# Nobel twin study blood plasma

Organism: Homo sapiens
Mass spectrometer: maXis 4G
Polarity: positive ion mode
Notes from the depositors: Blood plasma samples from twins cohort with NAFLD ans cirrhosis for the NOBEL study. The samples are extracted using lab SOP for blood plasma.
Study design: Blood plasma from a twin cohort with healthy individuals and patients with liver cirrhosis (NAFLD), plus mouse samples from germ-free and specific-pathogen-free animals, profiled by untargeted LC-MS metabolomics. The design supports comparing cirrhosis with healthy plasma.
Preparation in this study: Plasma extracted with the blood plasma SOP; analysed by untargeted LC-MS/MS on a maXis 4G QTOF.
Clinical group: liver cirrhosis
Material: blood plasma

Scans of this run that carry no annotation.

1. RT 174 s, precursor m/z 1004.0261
946.0034[15], 944.9835[23], 943.9911[100], 913.0641[5],
902.8608[6], 885.9638[7], 852.3452[5], 837.9555[5],
831.9358[6], 802.3291[5], 734.9083[6], 722.9056[7],
714.3140[6], 708.8505[6], 646.1179[7], 642.3447[5],
629.7354[7], 565.9578[7], 518.8438[8], 485.8976[6],
388.0778[6], 295.1555[5], 266.1523[6], 175.0323[6],
161.0575[6], 133.9864[6], 83.0606[6], 80.9484[11]

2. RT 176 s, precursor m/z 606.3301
606.3300[100], 587.5328[14], 566.3338[11], 563.6068[11],
531.7914[9], 506.1828[10], 484.7372[12], 483.7454[16],
475.7396[11], 475.2398[20], 407.2507[10], 405.2140[9],
388.6961[18], 382.4138[11], 361.6917[13], 311.1457[15],
307.0889[14], 299.1275[9], 296.1270[10], 283.0852[11],
219.1367[9], 201.1238[10], 194.9930[9], 166.0258[10],
155.0971[11], 155.0775[9], 130.0643[9], 124.0893[14]

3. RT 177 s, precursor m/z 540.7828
538.5168[10], 516.5085[9], 509.9984[8], 507.9930[20],
507.4982[100], 507.4308[11], 505.1321[8], 500.0376[8],
498.9854[31], 498.4963[43], 492.0988[9], 489.0667[12],
451.4893[12], 442.4324[9], 433.9525[9], 405.0917[9],
378.8205[9], 365.1125[12], 310.9886[16], 301.9244[8],
278.1210[9], 250.9174[8], 247.9932[9], 218.8489[8],
191.0633[10], 184.0077[11], 171.0583[8], 167.0819[8]

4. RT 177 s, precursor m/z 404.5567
390.2238[20], 369.1486[14], 362.2251[8], 362.1879[13],
361.6963[8], 326.9402[8], 318.1735[8], 305.2490[10],
297.1713[9], 283.1816[12], 261.1294[8], 254.9464[8],
226.1117[9], 205.1219[9], 203.0590[8], 174.0712[9],
171.0800[8], 159.0923[27], 156.0583[9], 141.0161[9],
133.1036[10], 132.1026[47], 132.0818[14], 130.0635[15],
110.0682[10], 87.1043[9], 86.0957[100], 86.0807[14]

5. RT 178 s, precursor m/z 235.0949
235.0920[100], 217.1657[11], 216.0888[13], 193.0828[9],
188.9865[15], 179.1015[14], 177.0034[11], 172.9794[9],
158.9945[11], 151.0302[9], 134.0954[14], 132.0109[6],
76.9695[18]

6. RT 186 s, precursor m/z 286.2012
286.2026[100], 228.1320[1], 227.1284[7], 144.1007[2],
125.0979[1], 97.1019[2], 86.0314[2], 85.0275[25],
83.0855[1]

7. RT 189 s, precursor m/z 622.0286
622.0293[100], 558.0040[2], 541.0088[2], 540.0073[11],
477.9909[4], 475.9898[4], 455.9875[2], 416.9666[2],
395.9688[2], 393.9763[3], 393.9388[2], 352.9456[3],
351.9576[2], 349.9601[2], 331.9546[3], 329.9636[3],
291.9429[2], 288.9311[2], 274.9281[2], 269.9374[4],
248.9121[2], 247.9341[3], 234.9389[2], 229.9872[2],
227.9246[3], 225.9289[3], 198.1018[2], 112.0762[2]

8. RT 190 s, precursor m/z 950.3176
924.5307[5], 755.1445[5], 454.1532[19], 442.8879[6],
439.4957[7], 404.2170[5], 353.0430[5], 322.1370[12],
321.1374[31], 310.0820[5], 303.1249[11], 293.1095[17],
293.0654[5], 292.1052[100], 276.0974[5], 275.0946[7],
274.0903[71], 257.1200[5], 256.0864[5], 214.0746[11],
208.0707[15], 207.0656[30], 197.0460[10], 179.0336[5],
159.0466[7], 150.0587[8], 123.0428[7], 121.0283[20]

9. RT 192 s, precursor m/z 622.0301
622.0277[100], 558.0237[3], 540.0029[12], 477.9884[4],
475.9875[2], 455.9842[3], 413.9726[4], 394.9742[3],
393.9709[2], 373.9664[3], 351.9659[2], 309.9541[3],
291.9395[2], 289.9459[3], 287.9440[2], 274.9318[4],
265.9451[2], 255.0079[2], 248.9159[2], 247.9366[3],
246.9171[2], 245.9426[3], 243.9367[3], 229.9226[2],
228.9105[3], 225.9301[3], 212.9146[6], 126.9574[2]

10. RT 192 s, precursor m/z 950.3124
822.9233[11], 759.0952[8], 575.0486[11], 454.1528[8],
413.8551[7], 402.0485[14], 354.9420[7], 322.1393[11],
321.1340[16], 303.1215[18], 301.1365[7], 294.1076[15],
293.0995[13], 292.0993[100], 274.0903[78], 215.0532[8],
207.0644[47], 205.9175[8], 198.0503[8], 197.0424[21],
192.0648[7], 182.0453[7], 179.0321[11], 167.0330[19],
160.0384[7], 159.0421[7], 124.0444[8], 121.0288[7]

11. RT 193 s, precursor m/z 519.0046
509.9883[14], 507.9624[15], 507.4961[100], 498.4981[61],
482.0480[15], 461.0023[12], 459.1903[13], 446.3264[24],
407.2387[21], 396.4898[13], 393.0551[15], 391.0604[15],
389.1313[13], 379.0539[16], 354.0236[12], 344.9814[11],
304.2375[13], 268.1248[12], 248.9053[13], 234.9671[20],
233.9960[12], 211.0638[12], 205.0877[13], 181.1216[15],
179.1120[21], 139.0728[12], 135.0038[12], 110.0693[12]

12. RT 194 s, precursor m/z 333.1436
331.2229[47], 315.1456[31], 307.0135[27], 290.0952[29],
287.1341[30], 254.1189[37], 245.0704[27], 241.1336[30],
231.1069[34], 228.9945[43], 221.0997[27], 216.9977[43],
216.1026[57], 215.0294[36], 212.1004[32], 191.0829[100],
190.0844[32], 188.0702[28], 171.0370[33], 166.0826[31],
161.0689[48], 154.9713[30], 150.0841[27], 148.0749[38],
134.0982[26], 133.0619[26], 110.0533[27], 99.0422[27]

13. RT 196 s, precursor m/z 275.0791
275.0813[100], 273.3387[4], 273.1711[5], 259.0998[5],
259.0750[5], 255.0647[7], 251.0861[6], 235.9782[3],
235.0941[3], 235.0232[8], 221.1624[6], 216.8642[5],
209.1579[7], 207.9410[5], 203.0927[9], 165.0072[7],
155.0654[3], 143.0829[9], 141.0938[7], 138.9949[6],
138.8326[6], 133.1002[10], 123.1146[7], 115.0740[6],
113.0210[8], 93.0680[6], 85.0245[6]

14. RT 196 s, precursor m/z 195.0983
195.0961[100], 191.0036[19], 177.0556[16], 174.9708[16],
159.9698[12], 153.9858[38], 149.1324[17], 147.9998[21],
139.0699[29], 138.0643[40], 135.0441[13], 126.9990[14],
110.0691[21], 108.0502[17], 93.0677[15]

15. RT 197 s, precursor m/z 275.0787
275.0806[100], 273.1768[10], 273.1495[5], 246.0759[7],
245.0849[9], 235.1362[2], 235.0853[5], 217.0733[4],
212.0957[3], 204.1512[4], 193.0806[5], 174.9855[5],
173.0357[4], 169.0023[10], 143.0180[10], 100.9701[6]

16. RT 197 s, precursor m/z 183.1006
183.1030[19], 180.0803[12], 179.0188[10], 177.9812[12],
164.1104[19], 159.9680[100], 159.1866[12], 159.1292[24],
156.1404[30], 155.0322[11], 143.0890[12], 142.9603[14],
142.9482[12], 141.9539[11], 137.0534[8], 123.0453[11],
116.9694[8], 115.9782[13], 113.9649[12], 105.0714[13],
100.9336[8], 99.0019[13], 95.0176[12], 90.9478[12],
86.9503[8], 84.9561[15], 79.0171[24]

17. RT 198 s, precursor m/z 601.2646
601.2694[100], 584.7840[11], 568.2550[11], 541.1484[10],
537.9716[9], 489.0330[11], 468.0663[9], 467.0088[10],
419.9857[11], 412.9211[10], 384.9023[10], 320.1267[10],
301.1168[60], 285.1234[60], 272.1565[12], 257.1245[26],
256.1169[10], 255.1153[80], 240.0861[14], 227.1208[25],
225.0996[18], 224.0984[10], 213.1021[10], 196.1099[15],
179.0993[10], 178.0677[11], 156.0814[11], 155.0786[9]

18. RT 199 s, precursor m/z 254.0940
254.0963[97], 236.1392[5], 234.9738[7], 211.0941[8],
205.0337[6], 195.1248[5], 195.1016[8], 192.0780[7],
191.0010[5], 185.0330[7], 182.0384[100], 181.0881[5],
180.0779[15], 166.0901[7], 166.0197[5], 165.0340[17],
164.0266[80], 164.0006[5], 160.9511[6], 158.1255[6],
147.0736[13], 140.0249[42], 138.0197[11], 135.0738[7],
133.0465[7], 132.0438[7], 125.9878[4], 84.9618[6]

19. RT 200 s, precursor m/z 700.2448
619.0350[3], 599.1766[3], 538.6205[3], 427.4066[4],
380.1222[6], 380.0886[5], 377.0940[3], 347.0433[4],
322.1341[4], 321.1377[11], 303.1281[3], 273.8849[4],
270.0010[4], 207.0679[13], 206.0880[3], 205.0878[17],
204.0850[100], 186.0774[53], 150.0526[3], 148.9533[4],
144.0666[28], 138.0526[17], 136.0405[4], 126.0550[36],
101.0707[4], 98.9816[3], 97.0504[3], 80.0459[3]

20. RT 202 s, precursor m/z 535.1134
535.1196[23], 395.1040[25], 381.0947[6], 378.0918[10],
377.0920[100], 369.1202[10], 368.0868[5], 365.0974[6],
361.0855[6], 360.0872[14], 359.0862[15], 351.1122[9],
349.2475[4], 323.0590[8], 315.0892[7], 296.0170[7],
279.0219[5], 278.0084[6], 269.0311[15], 265.0382[7],
263.9913[7], 233.0130[12], 229.0379[4], 225.0425[4],
207.0585[5], 193.1642[5], 171.0092[6], 153.0172[8]

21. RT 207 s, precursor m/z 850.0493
850.0491[16], 809.0078[20], 807.9986[100], 742.0604[4],
675.9829[7], 656.9762[5], 655.9796[9], 519.1461[12],
508.2135[4], 451.9599[6], 449.9658[4], 363.0800[4],
355.9391[5], 343.1160[10], 341.1114[4], 321.1412[4],
319.9411[6], 308.9603[4], 294.0466[4], 261.0753[5],
255.1121[4], 245.9349[5], 211.9347[4], 175.9811[4],
174.0549[4], 173.9846[4], 167.9375[4], 135.0053[4]

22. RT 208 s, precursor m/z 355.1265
355.1297[74], 353.1940[11], 353.0161[10], 324.0950[12],
323.1012[100], 316.9343[13], 310.8941[12], 268.9757[12],
267.9788[10], 259.9196[11], 257.0544[12], 244.0169[9],
242.2150[15], 225.1008[9], 215.1814[9], 200.1239[11],
197.0945[13], 194.8698[9], 193.0473[11], 179.0063[10],
169.0499[14], 161.1962[9], 154.8975[14], 149.1030[9],
139.0718[8], 123.0457[17], 94.0783[17], 85.0649[12]

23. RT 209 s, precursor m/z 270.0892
270.0888[100], 252.1687[4], 225.1006[6], 217.0573[6],
211.1283[5], 210.0971[6], 209.1099[5], 205.0410[6],
200.0274[10], 199.9704[6], 198.0322[53], 197.9970[8],
193.0315[4], 192.0182[6], 185.9022[4], 182.0342[4],
180.0250[6], 179.1040[5], 154.0582[4], 153.0466[4],
146.0604[10], 138.9923[5], 133.9875[5], 119.0670[5],
117.0887[5], 111.0727[6], 88.0742[8], 86.0211[10]

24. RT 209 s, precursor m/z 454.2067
429.9736[3], 429.0342[5], 386.9893[5], 361.0137[5],
359.9712[4], 353.8843[4], 279.1718[18], 278.1760[100],
276.1530[6], 271.0962[4], 266.9601[4], 261.1502[4],
246.0459[4], 243.1344[5], 237.1117[3], 230.8814[4],
216.0739[4], 193.0874[3], 168.1370[4], 167.0972[3],
165.0907[30], 155.0999[4], 149.0594[10], 141.0162[3],
131.0532[5], 128.0720[4], 124.1132[4], 86.0963[10]

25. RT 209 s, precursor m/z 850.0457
850.0453[17], 814.6957[5], 808.9833[9], 807.9976[100],
807.9220[8], 772.1773[5], 726.2354[6], 695.9997[10],
675.9838[8], 520.1484[7], 511.0736[6], 466.1725[5],
423.0830[6], 350.0059[6], 343.1121[11], 299.9305[7],
291.0692[7], 267.9068[5], 257.9553[5], 247.9310[8],
227.9255[5], 212.9161[6], 197.1641[6], 192.9954[5],
188.0743[6], 186.0336[5], 174.9953[5], 129.0989[6]

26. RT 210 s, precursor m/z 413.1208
413.1239[100], 411.2144[18], 400.6585[19], 379.1520[18],
375.1158[17], 362.1251[15], 356.1471[18], 354.9976[23],
353.1876[25], 351.1443[19], 351.1196[20], 343.0725[30],
339.2239[19], 335.1746[17], 319.1939[15], 313.0357[16],
312.1671[27], 273.0459[23], 273.0030[21], 246.0461[33],
238.1857[15], 210.0214[17], 181.0985[16], 175.1494[16],
173.0843[25], 158.9925[16], 116.9827[23], 115.9538[18]

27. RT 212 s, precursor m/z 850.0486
850.0397[24], 844.2508[7], 810.0248[6], 809.0265[19],
808.0023[100], 676.9695[6], 675.9811[8], 650.0983[5],
634.5503[6], 593.4304[8], 557.0934[10], 543.9281[5],
519.1492[29], 389.4787[5], 387.0814[6], 381.0577[6],
359.0847[7], 344.1216[10], 343.1165[29], 329.0663[6],
328.9629[7], 318.9192[6], 299.9311[6], 246.9211[5],
229.0807[10], 227.9242[7], 219.0724[5], 154.9884[5]

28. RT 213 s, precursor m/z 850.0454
809.9949[7], 808.9781[21], 808.0043[100], 807.5449[8],
790.6389[9], 645.1652[7], 599.4927[8], 563.9642[13],
550.9797[7], 443.2281[8], 438.9681[8], 395.1034[10],
372.9529[7], 350.0399[7], 343.1195[24], 343.0426[7],
322.0776[10], 319.9324[19], 299.9166[13], 266.9889[8],
256.1297[10], 228.9082[11], 227.9239[11], 223.0103[9],
221.0178[8], 212.9151[11], 209.1244[7], 175.9852[8]

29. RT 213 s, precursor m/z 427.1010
427.1057[100], 425.2838[16], 425.2058[18], 408.2655[13],
406.0311[15], 386.9561[17], 384.0408[15], 366.0999[18],
355.8886[14], 344.0788[15], 326.7364[13], 320.0312[19],
310.9542[15], 308.8310[16], 288.1421[14], 277.9036[15],
275.0280[12], 270.9283[14], 269.0323[17], 261.0494[15],
255.1170[22], 251.0683[37], 241.0989[20], 216.1242[22],
183.0933[26], 180.0731[13], 171.7926[12], 143.1073[16]

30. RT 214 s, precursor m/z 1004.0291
969.7473[5], 945.9921[8], 944.9818[12], 943.9919[100],
943.9211[6], 842.8567[5], 831.5691[8], 820.8121[5],
672.8871[5], 666.1728[5], 626.7931[5], 617.7399[5],
601.0626[13], 574.3112[5], 429.1192[8], 415.0328[5],
412.6672[5], 402.8708[5], 400.0539[6], 378.7820[5],
378.0662[4], 370.1977[6], 354.1972[5], 341.4007[7],
310.9544[6], 277.1264[6], 265.1227[5], 88.0781[6]

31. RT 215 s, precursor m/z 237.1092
237.1116[100], 230.9460[8], 217.9550[12], 202.0133[14],
195.0918[24], 181.1083[11], 178.0969[26], 177.0905[10],
153.0037[12], 152.8939[15], 152.0300[17], 136.9548[13],
134.9814[10], 131.0699[12]

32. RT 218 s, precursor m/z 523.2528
520.2660[7], 517.0092[7], 509.1976[8], 507.4964[26],
499.5043[6], 498.9933[10], 498.7090[9], 498.4817[7],
494.2565[9], 469.5377[11], 451.4875[8], 406.2000[9],
365.2054[6], 353.1631[6], 349.2299[7], 348.2277[26],
347.2239[100], 347.1757[8], 329.2115[27], 317.2086[12],
302.2391[7], 299.1983[7], 229.9236[6], 225.1676[11],
190.8396[7], 183.1080[6], 175.1118[13], 166.0307[7]

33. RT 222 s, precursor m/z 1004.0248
965.2229[7], 945.0009[19], 943.9955[100], 896.8168[7],
874.9797[10], 818.7706[8], 792.0782[7], 750.1635[7],
741.0192[7], 731.4706[7], 661.1632[7], 634.1661[8],
625.0435[9], 576.9207[8], 574.3103[8], 568.2213[9],
550.8371[7], 459.2480[8], 422.9278[12], 356.0274[8],
318.7621[7], 314.0133[8], 300.9568[8], 247.1015[10],
214.0662[8], 204.0903[7], 174.1333[8], 110.0700[8]

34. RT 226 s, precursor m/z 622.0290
622.0279[100], 558.0360[3], 540.0078[10], 536.7709[2],
478.0077[3], 475.9979[2], 452.1097[2], 415.9839[2],
413.9760[3], 393.9660[4], 332.2256[2], 331.9503[3],
309.9536[2], 288.9300[2], 287.9436[3], 285.9745[2],
274.9323[7], 269.9412[5], 267.9423[5], 250.9088[2],
248.9147[2], 246.9221[2], 243.9451[2], 232.9760[2],
228.9108[2], 227.9227[5], 212.9189[3], 85.0300[2]

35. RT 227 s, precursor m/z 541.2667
519.0059[29], 508.5041[16], 507.4962[56], 499.4739[13],
498.9835[23], 498.4924[100], 464.0284[11], 397.9894[11],
367.2269[11], 366.2385[26], 365.2300[70], 349.2310[12],
348.2323[29], 347.2274[81], 330.1948[15], 329.2138[58],
326.1103[13], 311.2048[17], 311.0868[15], 301.2071[12],
299.1943[18], 299.0517[16], 294.1927[18], 251.1802[10],
243.1787[14], 225.1580[17], 159.0237[11], 85.0294[11]

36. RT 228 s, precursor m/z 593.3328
593.3367[84], 591.3151[25], 571.5732[4], 571.0538[4],
537.5104[5], 470.2560[6], 469.2556[21], 468.2549[5],
395.1518[4], 383.2166[4], 345.1744[13], 344.1733[100],
343.1649[72], 319.1342[4], 286.1671[6], 285.1584[10],
283.1502[8], 276.1697[4], 271.1452[7], 237.1379[5],
225.1342[5], 224.1356[4], 211.1249[12], 188.1017[3],
184.0725[4], 182.0939[4], 164.0690[6], 133.0824[4]

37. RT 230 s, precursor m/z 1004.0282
1001.6769[13], 944.9996[15], 944.0984[7], 943.9877[100],
834.9545[7], 751.9127[8], 750.7188[8], 747.2017[8],
737.4403[8], 638.1722[9], 636.7883[8], 544.9912[9],
544.5242[11], 468.2148[9], 398.8698[8], 395.2260[9],
386.0185[9], 372.9389[9], 367.2133[7], 356.9894[9],
345.1419[8], 290.2183[9], 229.0844[11], 225.0156[15],
203.1280[9], 203.0477[9], 138.0525[9], 83.0185[8]

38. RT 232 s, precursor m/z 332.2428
332.2397[100], 329.1453[10], 308.9353[5], 308.2135[9],
307.2046[11], 291.1047[5], 289.1021[6], 288.1273[10],
286.1338[12], 281.8169[6], 273.0888[7], 257.2302[7],
250.9370[9], 247.0831[7], 235.0861[10], 233.9776[8],
233.0873[8], 183.1448[12], 174.8947[6], 154.0707[14],
145.0526[13], 144.0756[8], 141.0425[8], 137.0078[8],
127.1050[9], 85.0281[21]

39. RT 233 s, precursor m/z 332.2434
332.2451[100], 330.1230[11], 316.0869[8], 295.1658[6],
292.9012[6], 283.0035[9], 277.2180[7], 273.1666[7],
271.0509[6], 265.0752[15], 261.1476[5], 260.0572[10],
255.1559[7], 254.0803[6], 253.1024[8], 223.0847[8],
217.0568[6], 216.1209[6], 215.1191[7], 212.0043[5],
208.0449[9], 162.9574[6], 158.0177[7], 144.1051[8],
131.9695[10], 123.0815[8], 85.0292[25], 84.9586[6]

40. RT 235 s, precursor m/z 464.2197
462.1711[58], 431.2831[81], 376.0602[65], 354.0715[79],
343.1020[58], 334.9846[62], 316.1431[73], 311.1837[63],
298.1647[79], 297.1213[56], 285.9119[58], 271.1720[58],
268.0649[96], 263.0343[88], 257.7455[58], 243.2622[90],
239.1476[69], 239.1033[65], 238.8580[60], 237.0745[67],
226.9442[58], 210.1183[62], 209.1363[63], 187.0643[71],
181.1232[63], 157.0154[100], 149.0568[67], 141.1249[88]

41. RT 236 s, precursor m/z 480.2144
480.2142[100], 464.2994[9], 453.2160[10], 452.2303[13],
396.1642[10], 337.2480[12], 333.1592[9], 329.0542[9],
321.1317[9], 302.1765[24], 299.1445[27], 290.2256[9],
277.1447[10], 266.1120[12], 257.0890[9], 231.0822[9],
228.1010[10], 227.1112[9], 216.0830[9], 207.0617[30],
204.0631[9], 202.0614[9], 201.0538[32], 198.1222[13],
183.1172[12], 169.0778[10], 166.0869[10], 148.0713[10]

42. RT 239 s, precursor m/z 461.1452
447.9507[18], 420.9775[19], 419.0719[23], 418.0576[18],
413.1147[24], 403.2892[18], 395.1046[30], 384.9917[19],
380.9602[17], 359.0355[20], 354.7229[19], 322.1396[18],
321.1414[25], 314.9781[18], 303.1259[21], 259.0881[19],
257.1353[18], 251.1458[18], 226.0839[24], 223.0630[17],
220.0238[17], 207.0636[100], 205.1414[24], 204.9992[17],
164.0777[19], 159.0434[17], 158.0615[29], 153.0231[22]

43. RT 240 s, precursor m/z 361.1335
351.1393[9], 344.1212[10], 343.1239[31], 339.8557[8],
339.0687[17], 336.9372[12], 332.9518[7], 324.2040[8],
322.1075[9], 299.0660[10], 282.0687[8], 273.0955[5],
266.9823[6], 264.1646[12], 263.1607[100], 233.0143[6],
229.0517[13], 226.9780[5], 225.0965[6], 212.9528[6],
209.9379[6], 203.1488[5], 169.0841[7], 168.0644[9],
150.1054[6], 136.0831[7], 123.1122[16], 120.9694[15]

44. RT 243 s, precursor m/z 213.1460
213.1474[100], 207.1483[9], 184.9255[4], 181.1582[9],
181.1251[10], 177.1569[3], 177.1263[10], 172.9678[8],
167.9851[9], 145.0032[8], 126.9648[9], 123.0825[5],
114.9511[13], 99.9866[8], 84.9565[5], 77.0020[9]

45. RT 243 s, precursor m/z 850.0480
850.0587[13], 846.4388[7], 808.9919[11], 808.0045[100],
800.6583[6], 792.3110[4], 775.2292[4], 705.1080[4],
675.9860[5], 601.5470[6], 580.1203[4], 529.1993[5],
471.2816[4], 431.9494[5], 384.8503[4], 370.9738[4],
362.8075[5], 343.0145[5], 337.9458[4], 286.9857[6],
286.0491[4], 238.9635[4], 231.9088[4], 229.9282[6],
227.0010[4], 198.0889[5], 161.0314[4], 123.9956[4]

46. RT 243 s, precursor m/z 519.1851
519.1851[100], 507.4967[38], 498.9881[20], 498.4855[21],
460.9949[16], 438.0566[15], 432.0522[14], 357.1280[56],
357.0980[15], 346.1586[18], 345.0688[21], 339.0407[17],
334.9980[18], 323.2260[16], 310.9977[15], 283.0459[18],
270.9836[18], 227.9897[16], 200.8816[17], 200.0817[15],
194.0414[15], 167.9332[15], 164.9204[33], 148.1194[17],
137.0643[22], 126.0132[20], 121.0960[14], 112.0709[18]

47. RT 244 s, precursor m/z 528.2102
522.9492[5], 499.4980[4], 483.2319[4], 414.2891[5],
369.9156[5], 357.1289[7], 357.0948[5], 351.1570[10],
336.1886[5], 335.1850[8], 335.1554[10], 329.1512[5],
311.1354[5], 310.9903[4], 303.1707[6], 278.0940[5],
243.1438[4], 237.1102[6], 224.9758[6], 207.0651[13],
197.0807[100], 185.0806[4], 169.1235[4], 169.0823[7],
154.0608[8], 153.0585[5], 151.1100[5], 151.0748[8]

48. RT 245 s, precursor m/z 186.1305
183.1192[3], 181.1280[18], 164.1166[10], 164.0772[3],
163.9411[3], 163.1150[100], 163.0139[4], 162.0641[3],
162.0048[5], 161.9688[6], 145.1063[17], 143.9967[9],
143.9617[7], 138.0313[3], 129.0879[4], 127.0953[16],
125.9889[6], 121.9792[3], 121.0663[3], 113.9652[4],
107.0563[4], 97.0642[3], 93.0334[6], 85.0660[3],
84.9591[26], 83.0848[5], 79.0195[5], 75.0252[8]

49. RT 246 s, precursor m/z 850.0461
850.0422[26], 809.0181[10], 808.0020[100], 807.9298[6],
789.1460[5], 758.6735[7], 735.2061[5], 711.6230[6],
709.1960[5], 681.1255[5], 675.9781[6], 660.3370[6],
653.0718[5], 618.2240[5], 558.7795[5], 516.0846[5],
456.1694[6], 383.2407[5], 369.1315[6], 324.9234[7],
320.9081[6], 299.9284[8], 297.9239[6], 246.9202[7],
213.9498[5], 191.0656[5], 182.9877[6], 84.0404[7]

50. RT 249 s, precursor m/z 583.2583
583.2496[100], 581.3819[6], 568.5721[5], 523.2997[5],
523.2360[15], 459.0623[6], 440.9802[5], 430.9428[6],
430.8382[5], 423.0608[7], 397.1075[6], 374.1007[6],
371.1410[6], 368.9554[6], 299.1421[7], 298.1378[5],
286.1263[8], 285.1254[12], 283.1735[5], 254.1324[10],
253.1336[16], 241.1315[7], 226.1107[8], 225.1003[5],
197.8096[6], 194.0972[5], 184.0729[13], 139.0071[5]

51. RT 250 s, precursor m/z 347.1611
347.1630[100], 345.1436[19], 329.1525[16], 329.1090[11],
315.1005[13], 305.1519[17], 297.1239[16], 289.1599[14],
273.1303[10], 273.0195[13], 271.0995[11], 261.0763[17],
231.1114[15], 224.0996[14], 217.1446[10], 216.1001[20],
206.2016[10], 203.1218[16], 190.0877[18], 174.0901[21],
162.0927[11], 153.0039[16], 148.0752[10], 146.0941[20],
144.0806[10], 143.0957[14], 138.0535[10], 136.0743[20]
